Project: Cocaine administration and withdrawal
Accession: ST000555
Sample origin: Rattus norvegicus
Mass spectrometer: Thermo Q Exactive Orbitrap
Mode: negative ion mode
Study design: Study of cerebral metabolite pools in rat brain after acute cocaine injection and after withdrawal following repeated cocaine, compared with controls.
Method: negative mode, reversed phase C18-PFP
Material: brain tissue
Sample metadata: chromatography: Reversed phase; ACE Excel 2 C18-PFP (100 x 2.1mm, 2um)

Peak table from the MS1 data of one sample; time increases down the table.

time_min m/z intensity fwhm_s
3.96 920.4 6.4e3 7
3.97 981.0 2.0e4 3
3.97 584.6 1.9e4 2
3.97 265.1 1.8e4 2
3.97 629.5 1.2e4 2
3.97 991.7 9.4e3 3
3.97 675.8 6.2e3 1
3.97 834.3 6.2e3 4
3.98 974.9 2.7e4 2
3.98 242.2 1.8e4 2
3.98 670.2 9.4e3 2
3.98 787.2 7.9e3 3
3.98 274.1 1.6e4 2
3.98 896.8 8.5e3 3
3.98 837.9 8.0e3 3
3.99 298.2 9.7e3 2
3.99 838.3 6.5e3 3
4.00 444.3 1.6e4 2
4.00 647.3 7.8e3 2
4.01 863.4 1.5e4 3
4.01 250.7 5.9e3 3
4.02 333.2 5.9e3 5
4.02 574.3 1.0e4 3
4.02 458.4 6.5e3 2
4.03 766.4 3.0e4 2
4.03 697.7 1.6e4 2
4.03 931.3 6.7e3 2
4.04 792.1 9.3e3 4
4.04 940.4 9.0e3 3
4.04 780.9 5.5e3 3
4.04 805.5 5.5e3 4
4.05 332.1 2.6e4 2
4.05 442.3 2.0e4 2
4.05 568.1 9.9e3 2
4.05 791.6 5.6e3 5
4.06 757.8 1.5e4 1
4.06 806.7 8.3e3 3
4.06 317.2 8.5e3 2
4.06 794.7 8.4e3 3
4.07 845.2 1.2e4 2
4.07 733.8 1.2e4 2
4.07 253.1 1.1e4 3
4.07 754.6 8.0e3 3
4.07 978.8 7.6e3 2
4.08 155.2 1.5e4 3
4.08 827.9 6.1e3 5
4.08 784.9 5.6e3 3
4.09 984.4 1.4e4 3
4.09 145.0 1.1e4 8
4.09 410.3 8.1e3 2
4.09 983.3 7.1e3 4
4.09 154.2 5.9e3 3
4.09 271.3 1.5e4 2
4.10 637.1 1.0e4 3
4.10 614.8 9.5e3 4
4.10 706.2 6.0e3 6
4.10 529.3 5.7e3 3
4.11 531.3 3.2e4 3
4.11 592.9 1.1e4 3
4.11 321.2 8.5e3 2
4.11 815.6 5.7e3 3
4.12 274.2 3.1e4 2
4.12 143.1 2.2e4 2
4.13 445.3 1.1e4 2
4.13 629.1 9.5e3 2
4.13 879.8 7.5e3 2
4.13 767.5 7.0e3 1
4.13 771.0 6.5e3 1
4.13 296.2 6.4e3 2
4.13 930.0 6.3e3 4
4.13 594.3 1.4e4 3
4.13 700.7 1.4e4 3
4.13 442.3 1.3e4 2
4.13 141.1 1.2e4 2
4.13 305.2 1.1e4 2
4.13 838.7 1.1e4 3
4.13 906.3 8.8e3 2
4.13 294.2 7.4e3 2
4.13 443.3 6.4e3 3
4.14 701.3 1.2e4 3
4.14 681.8 8.3e3 3
4.14 332.1 6.6e3 2
4.14 362.3 5.9e3 3
4.15 127.1 7.7e3 2
4.15 870.1 7.0e3 4
4.15 886.7 6.0e3 2
4.16 768.4 2.1e4 2
4.16 749.4 7.4e3 2
4.16 712.3 5.6e3 3
4.16 950.0 7.8e3 2
4.17 466.3 1.3e4 2
4.17 711.7 5.8e3 3
4.18 791.6 9.0e3 2
4.18 314.3 8.0e3 3
4.18 589.4 5.6e3 2
4.19 528.3 5.6e3 4
4.20 471.4 2.5e4 3
4.20 493.3 8.7e3 3
4.20 257.2 8.5e3 2
4.21 385.1 2.1e4 2
4.22 468.3 7.3e3 2
4.24 307.3 1.1e4 2
4.24 436.4 9.1e3 3
4.24 224.1 8.1e3 2
4.24 206.8 6.7e3 3
4.26 804.0 2.2e4 2
4.26 413.2 1.5e4 3
4.26 602.7 1.1e4 3
4.27 804.6 1.4e4 3
4.28 281.2 2.3e4 2
4.28 379.2 6.4e3 4
4.28 357.3 2.9e4 2
4.30 571.5 7.3e3 3
4.30 329.3 5.9e3 3
4.31 274.3 6.3e3 2
4.31 228.9 5.9e3 14
4.32 347.3 1.2e4 2
4.32 471.4 9.1e3 2
4.32 404.3 7.5e3 2
4.32 299.1 7.3e3 2
4.33 487.4 1.6e4 2
4.33 314.1 1.2e4 2
4.33 509.3 5.6e3 3
4.34 423.4 8.6e3 3
4.34 250.7 7.5e3 14
4.34 442.2 5.8e3 2
4.34 336.1 5.8e3 3
4.35 410.2 1.4e4 2
4.35 414.3 1.2e4 3
4.35 745.0 1.3e4 2
4.35 254.2 5.7e3 7
4.36 252.1 1.2e4 4
4.36 227.2 1.1e4 6
4.36 329.3 6.6e3 3
4.36 345.1 5.5e3 4
4.37 226.2 1.6e4 2
4.37 242.2 1.3e4 2
4.37 351.2 1.1e4 3
4.37 342.1 8.2e3 2
4.38 206.2 9.5e3 2
4.39 229.1 1.9e4 2
4.39 603.1 5.5e3 3
4.40 307.2 3.3e4 2
4.40 391.0 1.6e4 2
4.40 413.2 1.5e4 2
4.40 743.3 6.1e3 3
4.40 496.4 5.7e3 3
4.41 331.2 2.5e4 2
4.42 297.2 1.5e4 2
4.42 346.1 1.1e4 2
4.42 330.2 5.6e3 2
4.43 311.2 1.4e4 2
4.43 312.2 5.8e3 3
4.45 187.1 1.8e4 2
4.45 970.6 1.3e4 3
4.45 188.1 9.3e3 2
4.45 808.7 6.2e3 3
4.46 235.2 2.5e4 2
4.46 493.3 2.2e4 2
4.46 304.2 1.2e4 2
4.46 466.3 9.3e3 2
4.46 621.2 5.7e3 1
4.46 559.0 5.7e3 3
4.46 239.1 9.2e3 3
4.47 338.3 7.2e3 3
4.49 960.8 5.5e3 5
4.50 955.3 1.5e4 2
4.50 440.5 5.9e3 3
4.50 796.4 5.9e3 2
4.51 515.3 2.1e4 2
4.51 621.1 1.2e4 2
4.51 943.6 7.9e3 4
4.52 235.3 2.9e4 2
4.52 528.3 8.6e3 2
4.52 598.9 8.2e3 4
4.52 600.1 5.8e3 2
4.52 550.3 5.6e3 2
4.53 424.3 1.5e4 2
4.53 392.3 1.5e4 2
4.53 446.3 7.8e3 7
4.53 390.3 6.4e3 2
4.53 545.0 6.1e3 3
4.54 166.2 3.1e4 2
4.54 355.2 2.4e4 2
4.54 367.2 8.9e3 3
4.54 461.2 8.8e3 2
4.54 281.2 8.1e3 7
4.54 268.1 7.3e3 2
4.54 444.2 2.5e4 2
4.54 466.2 7.4e3 2
4.55 341.2 1.4e4 2
4.55 436.2 5.9e3 2
4.56 211.1 1.5e4 3
4.56 761.4 8.3e3 2
4.56 264.2 5.5e3 3
4.57 246.1 1.3e4 3
4.57 952.1 8.2e3 4
4.57 174.2 7.8e3 2
4.57 704.7 5.8e3 2
4.57 215.2 1.4e4 2
4.57 401.0 7.0e3 11
4.57 505.4 5.7e3 5
4.58 403.3 1.2e4 2
4.58 283.3 1.0e4 5
4.58 228.4 5.6e3 7
4.59 307.2 2.4e4 2
4.61 484.5 5.6e3 4
4.61 476.3 5.5e3 2
4.61 262.2 9.0e3 2
4.62 278.2 7.1e3 2
4.62 407.3 6.8e3 2
4.63 187.2 7.7e3 2
4.64 621.5 2.7e4 3
4.64 981.3 7.6e3 4
4.64 643.4 7.4e3 2
4.64 399.1 1.1e4 3
4.64 463.4 8.1e3 2
4.64 398.4 6.3e3 3
4.65 609.3 1.8e4 2
4.65 588.0 1.6e4 2
4.65 631.2 8.7e3 2
4.65 338.3 8.3e3 2
4.65 236.2 8.3e3 2
4.65 421.2 7.3e3 2
4.65 947.5 6.0e3 2
4.65 737.3 5.9e3 5
4.65 413.2 5.6e3 4
4.65 586.2 5.6e3 4
4.65 671.2 5.6e3 5
4.66 299.2 2.8e4 2
4.66 649.4 9.0e3 3
4.67 416.9 2.5e4 2
4.67 667.3 1.4e4 2
4.67 689.3 1.2e4 2
4.67 522.8 1.0e4 3
4.67 645.1 9.0e3 2
4.67 375.1 8.7e3 2
4.67 795.3 7.5e3 2
4.67 373.2 6.6e3 3
4.67 545.2 5.8e3 3
4.67 475.2 5.5e3 2
4.68 439.2 2.0e4 2
4.68 777.5 6.4e3 4
4.68 628.6 6.1e3 5
4.68 414.3 6.2e3 4
4.69 356.7 1.1e4 4
4.69 424.3 8.1e3 5
4.69 593.2 6.0e3 4
4.70 167.0 1.4e4 8
4.71 364.2 2.3e4 2
4.71 357.2 2.0e4 2
4.71 448.0 8.0e3 1
4.73 422.3 3.6e4 2
4.73 315.2 9.4e3 4
4.73 487.7 8.6e3 2
4.74 206.9 6.1e3 4
4.74 301.1 1.3e4 2
4.74 440.5 1.0e4 11
4.76 226.2 5.5e3 3
4.77 272.8 8.8e3 16
4.77 401.0 7.8e3 11
4.78 213.1 1.6e4 2
4.78 250.8 1.2e4 11
4.78 340.3 6.3e3 8
4.78 484.7 5.9e3 7
4.78 356.2 1.4e4 3
4.78 425.2 1.1e4 3
4.78 426.2 6.0e3 3
4.78 303.2 5.6e3 3
4.79 362.9 2.2e4 2
4.80 359.3 3.6e4 2
4.80 227.1 1.7e4 2
4.80 502.3 1.0e4 2
4.80 179.2 5.7e3 2
4.81 374.3 1.8e4 2
4.81 348.1 1.3e4 2
4.81 350.1 1.0e4 2
4.81 961.8 6.9e3 4
4.81 464.0 6.5e3 2
4.81 972.8 6.5e3 4
4.82 465.2 6.6e3 3
4.82 349.1 6.0e3 2
4.82 974.5 1.2e4 2
4.82 209.1 9.6e3 3
4.82 317.2 8.9e3 2
4.82 356.6 8.6e3 6
4.82 340.4 7.5e3 6
4.82 507.0 7.1e3 2
4.82 402.3 5.9e3 6
4.83 405.3 1.5e4 2
4.83 406.3 7.2e3 2
4.83 471.6 6.4e3 4
4.83 427.3 5.7e3 3
4.84 345.5 2.8e4 2
4.84 861.4 6.5e3 4
4.84 367.4 6.4e3 2
4.85 344.5 2.2e4 2
4.85 343.5 1.5e4 2
4.85 342.4 1.3e4 2
4.85 341.4 7.8e3 2
4.86 857.1 2.2e4 2
4.86 197.0 1.0e4 2
4.86 524.4 5.9e3 3
4.86 337.3 1.9e4 2
4.86 999.8 1.7e4 2
4.86 419.0 1.5e4 2
4.86 441.3 1.0e4 2
4.86 346.5 8.9e3 5
4.86 325.3 8.8e3 3
4.86 388.5 6.4e3 3
4.86 453.2 6.4e3 4
4.86 322.3 6.1e3 5
4.86 653.2 5.6e3 5
4.87 693.5 1.3e4 2
4.87 915.0 1.2e4 2
4.88 298.2 1.4e4 3
4.88 309.2 1.2e4 3
4.88 239.2 8.8e3 3
4.88 857.5 7.8e3 4
4.88 348.3 6.7e3 3
4.88 762.3 6.4e3 1
4.89 455.4 2.0e4 2
4.89 481.1 7.4e3 4
4.89 477.3 6.8e3 5
4.89 395.3 6.5e3 2
4.89 491.3 6.2e3 4
4.89 410.4 5.8e3 2
4.90 381.2 3.2e4 2
4.90 229.0 2.3e4 2
4.90 520.3 1.5e4 2
4.90 303.1 1.2e4 2
4.90 307.2 1.2e4 2
4.90 236.2 8.1e3 1
4.90 418.2 7.3e3 2
4.90 385.2 6.3e3 3
4.90 390.2 5.6e3 8
4.91 187.3 1.7e4 2
4.91 380.3 1.7e4 2
4.91 257.2 1.4e4 2
4.91 195.2 1.2e4 2
4.91 398.3 1.1e4 3
4.91 223.1 1.0e4 2
4.91 379.1 8.9e3 2
4.91 299.3 7.9e3 2
4.91 886.4 7.3e3 3
4.91 445.2 6.6e3 2
4.91 480.5 6.2e3 3
4.91 939.0 6.1e3 3
4.91 761.1 5.5e3 2
4.91 260.1 1.4e4 3
4.91 334.3 8.0e3 5
4.91 665.1 6.2e3 4
4.92 183.1 1.4e4 2
4.92 483.2 1.1e4 5
4.92 998.7 7.0e3 3
4.92 950.6 6.6e3 3
4.92 433.4 6.2e3 7
4.93 311.2 2.7e4 6
4.93 535.5 1.4e4 2
4.93 391.1 9.1e3 4
4.93 297.2 8.6e3 2
4.93 962.7 5.8e3 2
4.93 376.3 2.6e4 2
4.93 325.0 9.7e3 4
4.94 335.2 2.7e4 2
4.94 250.2 1.8e4 2
4.94 315.2 1.3e4 2
4.94 487.7 1.2e4 4
4.94 341.3 8.5e3 2
4.94 413.0 7.9e3 2
4.94 431.3 6.4e3 3
4.95 309.2 1.8e4 3
4.95 253.2 1.7e4 2
4.95 264.4 6.1e3 5
4.96 319.2 2.5e4 1
4.96 265.2 1.5e4 8
4.96 327.2 1.2e4 3
4.97 399.2 1.7e4 2
4.97 207.1 1.0e4 3
4.97 765.5 6.9e3 4
4.97 924.2 6.0e3 6
4.97 440.4 5.7e3 13
4.97 449.2 3.0e4 2
4.97 344.2 8.4e3 4
4.97 382.2 6.8e3 3
4.98 474.8 2.6e4 2
4.98 369.1 2.0e4 2
4.98 912.8 1.3e4 3
4.98 380.1 1.3e4 2
4.98 476.5 7.2e3 2
4.98 371.3 6.6e3 5
4.98 583.4 6.1e3 3
4.98 983.0 6.0e3 4
4.98 538.3 5.8e3 4
4.98 558.5 5.7e3 3
4.99 248.3 2.6e4 3
4.99 519.3 2.4e4 3
4.99 536.3 2.0e4 2
4.99 602.3 1.4e4 2
4.99 475.4 1.2e4 4
